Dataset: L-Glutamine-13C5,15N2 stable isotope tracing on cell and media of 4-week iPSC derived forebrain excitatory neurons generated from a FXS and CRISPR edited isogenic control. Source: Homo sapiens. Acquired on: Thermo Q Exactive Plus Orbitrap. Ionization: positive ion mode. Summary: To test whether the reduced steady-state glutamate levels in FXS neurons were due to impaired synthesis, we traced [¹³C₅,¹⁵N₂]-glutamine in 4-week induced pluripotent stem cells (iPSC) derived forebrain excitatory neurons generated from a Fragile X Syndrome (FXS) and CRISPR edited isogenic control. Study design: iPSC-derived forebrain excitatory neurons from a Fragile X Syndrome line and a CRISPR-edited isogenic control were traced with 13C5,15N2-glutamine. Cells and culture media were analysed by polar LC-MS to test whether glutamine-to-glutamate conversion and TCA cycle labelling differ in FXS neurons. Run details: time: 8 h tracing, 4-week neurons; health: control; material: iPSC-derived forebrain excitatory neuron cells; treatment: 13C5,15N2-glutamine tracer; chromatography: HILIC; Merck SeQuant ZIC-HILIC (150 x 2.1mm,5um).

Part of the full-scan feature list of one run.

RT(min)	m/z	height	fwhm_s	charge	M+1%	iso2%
9.95	122.072	8.9e6	29	1	7	-
9.95	113.108	4.5e6	17	-	-	-
9.95	471.218	2.2e6	13	1	24	5
9.95	130.159	1.6e6	35	-	-	-
9.95	74.061	9.6e5	152	-	-	-
9.95	217.130	8.9e5	14	1	8	-
9.98	156.077	2.8e6	7	-	-	-
9.98	175.119	2.7e6	14	1	6	-
9.98	115.123	1.7e6	32	-	-	-
9.98	87.092	8.9e5	81	-	-	-
10.00	309.166	2.4e7	13	1	13	2
10.00	291.155	4.6e6	11	1	15	2
10.00	331.148	4.4e6	14	1	13	2
10.02	84.081	1.1e6	13	1	7	-
10.12	74.097	9.3e6	7	-	-	-
10.12	88.076	5.2e6	23	-	-	-
10.12	72.081	2.4e6	24	-	-	-
10.12	100.113	9.4e5	10	-	-	-
10.14	156.077	3.4e6	16	-	-	-
10.17	112.087	1.1e6	32	-	-	-
10.19	123.041	1.6e6	24	-	-	-
10.24	118.087	9.6e5	10	-	-	-
10.26	413.213	7.2e6	28	1	17	3
10.26	123.056	1.6e6	141	-	-	-
10.29	74.097	9.1e6	9	-	-	-
10.34	118.087	1.1e6	106	-	-	-
10.36	123.041	1.7e6	29	-	-	-
10.36	128.954	1.2e6	29	-	-	-
10.38	113.108	4.2e6	99	-	-	-
10.41	88.076	5.0e6	12	-	-	-
10.46	74.097	8.9e6	13	-	-	-
10.53	88.076	4.8e6	7	-	-	-
10.55	130.159	1.4e6	12	-	-	-
10.55	139.123	8.6e5	38	-	-	-
10.60	156.077	3.5e6	10	-	-	-
10.63	110.072	1.1e6	67	-	-	-
10.75	267.174	1.2e6	16	1	14	5
10.77	123.056	2.0e6	33	-	-	-
10.79	74.097	8.5e6	6	-	-	-
10.82	130.159	1.4e6	22	-	-	-
10.89	74.097	9.2e6	14	-	-	-
10.89	116.071	2.3e6	55	-	-	-
10.92	171.149	3.4e6	328	-	-	-
10.94	309.166	6.5e6	17	1	13	2
10.94	413.213	8.6e5	36	1	18	-
10.96	331.148	9.8e5	22	1	13	-
11.06	164.067	1.2e6	182	-	-	-
11.08	123.041	1.8e6	26	-	-	-
11.11	88.076	5.0e6	6	-	-	-
11.13	74.097	8.6e6	17	-	-	-
11.16	88.076	5.1e6	7	-	-	-
11.21	88.076	4.7e6	9	-	-	-
11.33	130.159	1.4e6	20	-	-	-
11.52	116.071	2.5e6	23	-	-	-
11.52	100.113	1.1e6	29	-	-	-
11.62	116.071	2.2e6	22	-	-	-
11.64	74.097	9.4e6	7	-	-	-
11.71	123.056	1.8e6	51	-	-	-
11.76	130.159	1.4e6	26	-	-	-
11.79	74.097	9.7e6	26	-	-	-
11.79	88.076	5.1e6	23	-	-	-
11.81	131.118	2.4e6	71	-	-	-
11.93	100.113	1.1e6	23	-	-	-
11.95	88.076	5.1e6	9	-	-	-
11.98	123.041	1.8e6	64	-	-	-
11.98	128.954	1.4e6	87	-	-	-
11.98	130.159	1.4e6	13	-	-	-
12.03	88.076	5.1e6	12	-	-	-
12.03	116.071	2.0e6	12	-	-	-
12.03	123.056	2.0e6	25	-	-	-
12.03	100.113	1.0e6	6	-	-	-
12.03	87.092	9.1e5	80	-	-	-
12.07	90.092	1.0e6	178	-	-	-
12.15	88.076	5.5e6	9	-	-	-
12.15	72.081	2.5e6	123	-	-	-
12.15	114.092	1.6e6	107	-	-	-
12.15	87.092	9.6e5	12	-	-	-
12.17	137.071	5.9e6	19	1	8	-
12.17	100.113	1.1e6	20	-	-	-
12.24	114.092	1.9e6	12	-	-	-
12.24	123.041	1.7e6	39	-	-	-
12.27	88.076	5.5e6	16	-	-	-
12.27	111.092	2.3e6	88	-	-	-
12.27	130.159	1.5e6	14	-	-	-
12.27	234.134	1.3e6	29	-	-	-
12.29	251.160	5.5e7	30	-	-	-
12.29	273.142	1.6e6	23	1	15	-
12.34	130.086	2.5e6	6	-	-	-
12.34	87.092	9.6e5	7	-	-	-
12.39	74.097	9.7e6	9	-	-	-
12.39	252.163	6.0e6	30	1	10	-
12.39	233.150	3.9e6	29	-	-	-
12.41	123.056	2.2e6	36	-	-	-
12.41	114.092	1.8e6	56	-	-	-
12.41	129.102	8.7e5	14	-	-	-
12.43	131.118	3.0e6	59	-	-	-
12.43	72.081	2.6e6	20	-	-	-
12.43	100.113	1.1e6	13	-	-	-
12.43	87.092	1.0e6	11	-	-	-
12.46	130.086	1.9e7	6	-	-	-
12.46	74.097	1.1e7	24	-	-	-
12.46	84.081	7.5e6	6	-	-	-
12.46	462.248	1.6e6	17	1	19	-
12.51	171.149	3.7e6	100	-	-	-
12.53	118.087	9.7e5	29	-	-	-
12.55	191.077	2.5e6	26	1	7	-
12.55	191.103	1.9e6	19	-	-	-
12.58	147.113	4.6e7	19	1	7	-
12.60	130.086	2.8e7	14	1	7	-
12.60	84.081	1.1e7	16	1	6	-
12.60	129.102	1.9e6	22	1	7	-
12.60	169.095	1.0e6	17	1	7	-
12.60	87.092	8.9e5	6	-	-	-
12.63	413.213	2.2e6	22	1	19	4
12.63	358.201	1.7e6	17	1	14	-
12.65	128.071	1.1e6	36	-	-	-
12.67	130.159	1.5e6	30	-	-	-
12.72	87.092	1.0e6	6	-	-	-
12.75	111.092	2.3e6	19	-	-	-
12.75	116.071	2.3e6	39	-	-	-
12.77	88.076	5.7e6	13	-	-	-
12.77	171.149	3.5e6	6	-	-	-
12.77	115.123	1.6e6	223	-	-	-
12.77	139.123	8.6e5	39	-	-	-
12.79	87.092	1.0e6	9	-	-	-
12.84	100.113	1.2e6	16	-	-	-
12.99	87.092	9.3e5	9	-	-	-
13.01	111.092	2.4e6	7	-	-	-
13.01	175.113	8.5e5	25	-	-	-
13.03	74.097	1.2e7	22	-	-	-
13.03	88.076	6.2e6	16	-	-	-
13.03	113.108	4.7e6	20	-	-	-
13.03	100.113	1.2e6	12	-	-	-
13.03	158.093	1.0e6	25	1	8	-
13.06	181.139	1.8e6	12	-	-	-
13.06	176.116	1.7e6	26	-	-	-
13.08	175.119	1.2e8	26	1	6	-
13.08	386.207	1.9e6	25	1	14	3
13.08	219.109	1.7e6	17	1	8	-
13.08	349.231	9.4e5	17	1	14	-
13.08	139.123	8.7e5	30	-	-	-
13.11	171.149	4.0e6	51	-	-	-
13.11	197.101	2.9e6	25	1	6	-
13.11	116.071	2.8e6	12	-	-	-
13.11	130.159	1.6e6	27	-	-	-
13.11	219.083	1.3e6	27	1	7	-
13.11	371.212	1.1e6	16	1	16	-
13.13	130.098	1.1e6	29	1	7	-
13.15	88.076	5.8e6	6	-	-	-
13.15	123.056	2.3e6	20	-	-	-
13.15	118.087	8.7e5	26	-	-	-
13.27	74.097	1.2e7	16	-	-	-
13.27	131.118	2.6e6	14	-	-	-
13.27	116.071	2.5e6	27	-	-	-
13.30	123.041	1.7e6	30	-	-	-
13.35	74.097	1.1e7	10	-	-	-
13.35	113.108	4.5e6	10	-	-	-
13.35	112.087	1.2e6	23	-	-	-
13.47	88.076	5.8e6	6	-	-	-
13.47	100.113	1.2e6	17	-	-	-
13.52	112.087	1.1e6	19	-	-	-
13.54	74.097	9.8e6	6	-	-	-
13.59	130.159	1.5e6	32	-	-	-
13.61	113.108	4.4e6	35	-	-	-
13.64	123.056	2.4e6	16	-	-	-
13.66	114.092	1.3e6	25	-	-	-
13.68	88.076	5.4e6	9	-	-	-
13.76	123.056	2.4e6	20	-	-	-
13.78	88.076	5.8e6	9	-	-	-
13.78	171.149	3.9e6	55	-	-	-
13.80	139.123	8.6e5	45	-	-	-
13.83	111.092	2.4e6	95	-	-	-
13.83	128.954	1.6e6	103	-	-	-
13.83	130.159	1.5e6	36	-	-	-
13.85	88.076	6.1e6	10	-	-	-
13.88	74.097	1.1e7	6	-	-	-
13.97	114.092	1.4e6	38	-	-	-
14.07	74.097	1.1e7	14	-	-	-
14.07	100.113	1.3e6	75	-	-	-
14.07	87.092	1.1e6	71	-	-	-
14.17	123.056	2.5e6	20	-	-	-
14.17	116.071	2.1e6	55	-	-	-
14.36	74.097	9.6e6	10	-	-	-
14.36	88.076	5.4e6	6	-	-	-
14.48	113.108	4.5e6	52	-	-	-
14.48	130.159	1.5e6	7	-	-	-
14.55	123.056	2.6e6	16	-	-	-
14.58	74.097	1.2e7	9	-	-	-
14.58	88.076	6.3e6	7	-	-	-
14.58	130.159	1.6e6	7	-	-	-
14.65	123.056	2.8e6	17	-	-	-
14.67	74.097	1.1e7	16	-	-	-
14.67	130.159	1.5e6	10	-	-	-
14.82	88.076	6.1e6	14	-	-	-
14.82	111.092	2.3e6	26	-	-	-
14.84	171.149	3.8e6	6	-	-	-
14.84	131.118	2.9e6	87	-	-	-
14.84	100.113	1.3e6	12	-	-	-
14.87	88.076	6.2e6	7	-	-	-
14.87	116.071	2.1e6	6	-	-	-
